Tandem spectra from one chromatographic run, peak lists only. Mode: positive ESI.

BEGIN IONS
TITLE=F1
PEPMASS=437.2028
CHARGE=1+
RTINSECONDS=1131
307.341 69
315.235 108
321.298 58
353.274 71
363.397 55
365.307 49
374.384 61
377.398 321
379.324 85
392.340 60
401.463 149
418.454 96
419.364 999
420.381 87
END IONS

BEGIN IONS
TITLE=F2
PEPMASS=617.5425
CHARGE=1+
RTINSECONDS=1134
140.029 37
141.036 29
461.460 62
462.423 103
463.433 37
476.426 133
477.421 278
478.424 110
502.475 68
503.450 512
504.446 999
505.430 371
601.558 35
617.550 102
END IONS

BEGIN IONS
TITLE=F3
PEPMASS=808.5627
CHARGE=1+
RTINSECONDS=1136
518.387 365
519.409 229
614.480 311
705.207 670
706.461 262
723.434 307
724.252 571
726.396 273
745.452 217
749.479 572
750.478 207
763.932 321
790.602 999
791.567 383
END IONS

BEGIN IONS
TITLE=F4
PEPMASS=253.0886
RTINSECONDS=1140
83.101 84
109.098 128
111.054 84
123.121 75
137.129 100
151.104 158
155.109 114
169.117 79
193.027 212
194.948 251
207.071 111
210.981 175
217.225 121
235.156 999
END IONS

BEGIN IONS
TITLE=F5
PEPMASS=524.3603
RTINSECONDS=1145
104.107 28
167.980 76
184.073 999
185.077 275
185.990 44
186.078 197
463.221 59
481.230 51
506.353 27
END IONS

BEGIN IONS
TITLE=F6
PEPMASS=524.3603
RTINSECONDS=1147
124.961 32
167.847 38
184.029 876
185.016 304
186.019 206
339.388 85
437.461 30
440.250 30
463.369 222
464.352 101
481.162 33
496.361 22
506.423 999
507.518 281
END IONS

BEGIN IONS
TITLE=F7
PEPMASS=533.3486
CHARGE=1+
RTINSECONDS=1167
349.230 162
392.406 130
413.233 143
445.410 165
451.333 125
473.490 368
474.438 176
475.447 212
477.393 341
487.150 187
497.605 139
515.495 999
516.478 243
524.875 459
END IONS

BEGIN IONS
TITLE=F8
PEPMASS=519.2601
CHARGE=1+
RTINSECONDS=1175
265.207 104
433.336 86
445.371 124
458.205 124
459.356 424
460.295 510
461.378 418
472.999 78
474.271 145
483.390 97
490.523 355
491.481 326
501.377 999
502.389 198
END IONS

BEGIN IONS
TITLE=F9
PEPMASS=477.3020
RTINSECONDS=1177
109.101 47
128.954 103
164.009 36
309.114 66
314.277 49
364.176 165
365.178 259
376.261 52
377.258 38
416.224 107
421.244 37
433.232 274
434.236 999
459.389 61
END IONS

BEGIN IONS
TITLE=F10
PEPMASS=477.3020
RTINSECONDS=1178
363.068 61
364.295 122
365.190 149
376.333 62
416.280 259
417.408 128
419.363 405
420.394 346
421.260 999
433.424 102
434.258 199
458.446 84
459.413 412
460.433 153
END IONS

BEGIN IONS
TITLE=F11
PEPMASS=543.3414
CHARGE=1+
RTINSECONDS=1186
199.222 97
215.153 193
283.305 358
403.397 125
430.488 87
436.881 240
461.348 124
483.345 204
484.471 96
485.446 307
524.461 106
525.469 427
526.305 225
535.059 999
END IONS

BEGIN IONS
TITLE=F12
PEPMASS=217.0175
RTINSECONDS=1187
60.975 56
114.054 117
121.100 57
128.998 65
143.027 55
144.908 50
147.127 110
155.032 592
157.051 999
158.035 82
173.094 629
175.995 112
189.056 252
199.119 619
END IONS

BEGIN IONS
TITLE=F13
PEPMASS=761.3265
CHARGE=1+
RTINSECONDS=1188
171.171 72
184.017 999
185.041 59
505.311 73
627.177 78
645.501 81
651.969 54
660.445 54
676.145 184
701.345 163
717.509 67
742.824 176
743.497 259
744.388 155
END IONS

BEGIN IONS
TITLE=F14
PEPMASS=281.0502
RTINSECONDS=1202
83.066 51
111.017 45
123.010 50
149.053 51
165.038 72
205.174 45
206.150 55
223.205 53
235.138 47
245.139 327
246.135 78
262.268 120
263.181 999
264.227 165
END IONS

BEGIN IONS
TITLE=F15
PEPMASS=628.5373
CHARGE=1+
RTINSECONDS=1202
460.412 261
473.383 23
583.517 999
628.538 235
END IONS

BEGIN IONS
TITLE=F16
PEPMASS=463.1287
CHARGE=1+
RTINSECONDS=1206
255.149 150
308.265 69
309.227 67
376.354 82
403.397 228
405.349 113
407.234 61
417.427 58
419.373 111
420.316 70
421.481 58
444.337 435
445.352 999
446.274 323
END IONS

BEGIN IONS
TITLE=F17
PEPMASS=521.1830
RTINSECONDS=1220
184.091 175
401.132 415
436.040 150
461.426 417
462.412 114
463.337 390
475.471 172
477.020 172
489.344 245
493.360 106
502.610 140
503.424 999
504.443 629
512.961 335
END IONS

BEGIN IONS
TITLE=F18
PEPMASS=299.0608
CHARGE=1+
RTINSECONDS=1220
95.085 436
250.252 393
256.264 423
280.264 868
280.300 999
END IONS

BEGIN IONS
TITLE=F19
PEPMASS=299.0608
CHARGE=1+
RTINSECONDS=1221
135.081 55
151.132 46
169.055 56
199.136 69
215.274 59
243.077 82
253.273 109
256.318 80
257.305 93
263.314 199
280.292 664
281.282 999
282.293 95
283.078 232
END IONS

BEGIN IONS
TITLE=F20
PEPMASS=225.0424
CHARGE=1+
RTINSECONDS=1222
95.067 69
109.072 118
121.125 45
123.093 77
151.174 157
160.978 67
165.157 99
179.062 110
183.092 137
189.202 129
206.183 184
207.208 999
209.069 386
211.012 67
END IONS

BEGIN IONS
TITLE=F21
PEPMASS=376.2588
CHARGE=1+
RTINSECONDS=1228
208.054 186
209.123 146
224.154 195
233.219 122
292.146 114
293.187 533
294.189 239
302.163 422
303.233 150
316.026 190
320.238 100
340.391 89
358.393 999
359.328 558
END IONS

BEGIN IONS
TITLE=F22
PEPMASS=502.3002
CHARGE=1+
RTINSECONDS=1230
104.107 223
120.966 87
145.998 32
146.982 61
164.009 23
176.992 35
195.003 108
339.290 350
361.271 22
379.282 68
441.239 170
443.253 946
459.248 999
END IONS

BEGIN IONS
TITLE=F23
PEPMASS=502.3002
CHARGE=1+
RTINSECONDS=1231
104.041 27
441.327 864
443.330 999
459.335 821
484.395 153
485.416 179
END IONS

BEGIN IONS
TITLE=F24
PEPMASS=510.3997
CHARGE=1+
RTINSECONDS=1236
104.107 134
133.086 22
184.073 360
255.232 999
492.346 40
END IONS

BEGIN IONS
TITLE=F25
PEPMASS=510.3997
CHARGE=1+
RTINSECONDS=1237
183.968 81
255.186 198
369.335 23
492.389 361
493.384 999
END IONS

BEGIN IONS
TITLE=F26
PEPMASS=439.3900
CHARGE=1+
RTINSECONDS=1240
239.129 71
285.229 130
317.266 76
327.303 344
351.311 67
353.074 56
365.208 77
379.135 169
381.282 63
383.189 112
403.417 138
404.308 58
421.276 999
422.341 869
END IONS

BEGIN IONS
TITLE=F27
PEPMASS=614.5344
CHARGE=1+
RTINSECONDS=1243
140.036 46
363.329 33
460.455 117
461.444 22
475.419 351
476.424 44
501.558 112
502.465 999
503.438 149
596.640 20
597.529 45
599.639 30
END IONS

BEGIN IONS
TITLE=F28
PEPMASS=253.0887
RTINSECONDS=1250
59.082 122
81.089 92
95.053 122
109.013 231
123.065 193
137.046 116
151.067 298
193.132 201
195.049 339
196.170 149
197.141 170
207.248 94
211.033 475
235.179 999
END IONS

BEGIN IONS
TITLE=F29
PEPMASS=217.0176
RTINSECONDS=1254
95.072 120
128.974 173
133.119 201
143.065 125
147.149 120
149.077 101
154.953 545
157.033 999
161.163 265
173.000 994
175.156 228
176.056 216
189.166 218
199.196 774
END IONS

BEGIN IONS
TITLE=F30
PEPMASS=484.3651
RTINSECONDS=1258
104.021 999
105.044 377
106.030 51
184.063 36
185.076 28
399.235 25
406.455 20
423.394 22
424.409 49
426.352 25
465.414 78
466.395 174
467.370 219
END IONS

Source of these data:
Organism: Homo sapiens
Acquired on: LTQ Orbitrap Velos
Study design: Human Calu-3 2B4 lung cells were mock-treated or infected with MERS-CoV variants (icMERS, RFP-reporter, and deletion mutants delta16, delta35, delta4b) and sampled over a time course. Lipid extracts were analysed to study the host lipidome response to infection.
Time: 0 hours
Material: Calu-3 2B4 cells
Treatment: MERS-CoV delta16 mutant infection
Method: lipidomics, positive mode
Study: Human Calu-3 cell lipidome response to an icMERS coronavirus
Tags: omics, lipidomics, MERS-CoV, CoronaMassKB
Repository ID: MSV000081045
